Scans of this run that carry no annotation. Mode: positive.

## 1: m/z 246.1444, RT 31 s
70.0659 / 8.12, 84.0814 / 8.63, 100.0762 / 11.65, 101.0602 / 13.00, 104.0709 / 8.92, 118.0865 / 8.03,
141.1024 / 9.49, 166.0864 / 11.99, 212.0919 / 10.71, 246.1469 / 100.00

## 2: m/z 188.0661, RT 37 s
56.0503 / 28.42, 58.0296 / 8.01, 70.0658 / 6.68, 100.0398 / 76.61, 127.0504 / 3.70, 128.0454 / 4.65,
138.0299 / 8.23, 142.0864 / 12.46, 170.0561 / 100.00, 171.0401 / 17.69

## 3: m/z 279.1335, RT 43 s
70.0657 / 15.50, 84.0815 / 8.23, 116.0711 / 21.17, 136.0757 / 20.76, 149.0232 / 15.93, 180.1024 / 14.37,
233.1289 / 6.76, 233.1667 / 13.20, 261.1244 / 14.77, 279.1364 / 100.00

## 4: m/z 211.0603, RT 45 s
95.0132 / 64.01, 95.0498 / 20.97, 123.0442 / 22.20, 125.0233 / 35.57, 137.0599 / 100.00, 151.0391 / 76.51,
165.0546 / 80.22, 183.0651 / 24.88, 193.0490 / 60.69, 211.0580 / 83.89

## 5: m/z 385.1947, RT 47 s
70.0658 / 12.96, 90.9576 / 4.52, 96.9896 / 4.47, 97.0574 / 4.54, 148.1053 / 4.47, 149.8851 / 4.71,
339.1920 / 19.29, 385.1973 / 100.00

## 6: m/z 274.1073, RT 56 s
84.0815 / 6.88, 86.0970 / 7.96, 101.0602 / 5.94, 103.9210 / 5.03, 107.0739 / 5.64, 179.1182 / 10.16,
215.0942 / 6.18, 228.1001 / 4.86, 256.1176 / 10.43, 274.1071 / 100.00

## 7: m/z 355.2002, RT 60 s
70.0658 / 7.63, 84.0815 / 7.62, 208.1314 / 4.76, 236.1276 / 11.47, 237.1250 / 4.94, 295.1756 / 12.05,
309.1364 / 7.18, 309.1801 / 13.11, 337.1816 / 5.86, 355.1968 / 100.00

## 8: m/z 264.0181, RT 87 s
178.0524 / 5.46, 204.0658 / 100.00, 218.0808 / 7.62, 218.1176 / 5.53, 220.0281 / 8.44, 238.0394 / 17.08,
246.0765 / 13.96, 246.1137 / 5.48, 256.0484 / 7.23, 264.0163 / 46.29

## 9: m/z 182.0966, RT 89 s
110.0605 / 3.14, 136.0757 / 8.23, 140.0164 / 16.66, 148.0388 / 4.03, 154.0324 / 6.29, 155.9737 / 2.10,
164.0705 / 9.06, 165.0545 / 1.68, 167.0730 / 33.01, 182.0965 / 100.00

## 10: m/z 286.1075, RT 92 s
53.9556 / 37.01, 70.0661 / 40.21, 86.0972 / 100.00, 107.0742 / 53.22, 129.1027 / 45.58, 133.9531 / 42.85,
193.1339 / 89.06, 270.1133 / 47.00, 273.0993 / 70.41

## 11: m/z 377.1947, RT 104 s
70.0660 / 10.10, 86.0970 / 7.46, 97.9956 / 5.45, 111.0446 / 5.34, 169.0715 / 6.20, 179.0056 / 6.70,
183.0878 / 14.75, 296.9329 / 6.48, 309.2034 / 10.83, 377.1932 / 100.00

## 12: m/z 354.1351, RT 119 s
70.0661 / 11.57, 72.0816 / 6.21, 84.0452 / 8.04, 84.0814 / 10.35, 86.0972 / 12.41, 116.0710 / 9.83,
129.1029 / 6.18, 130.0867 / 7.30, 266.1166 / 6.41, 354.1322 / 100.00

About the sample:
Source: Homo sapiens
Acquired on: Q Exactive
Run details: time: visit T1; clinical group: rheumatoid arthritis; extract: methanol-water (1:1); method: C18 reverse phase, ESI positive, Q Exactive; treatment: anti-inflammatory diet; material: feces
Study: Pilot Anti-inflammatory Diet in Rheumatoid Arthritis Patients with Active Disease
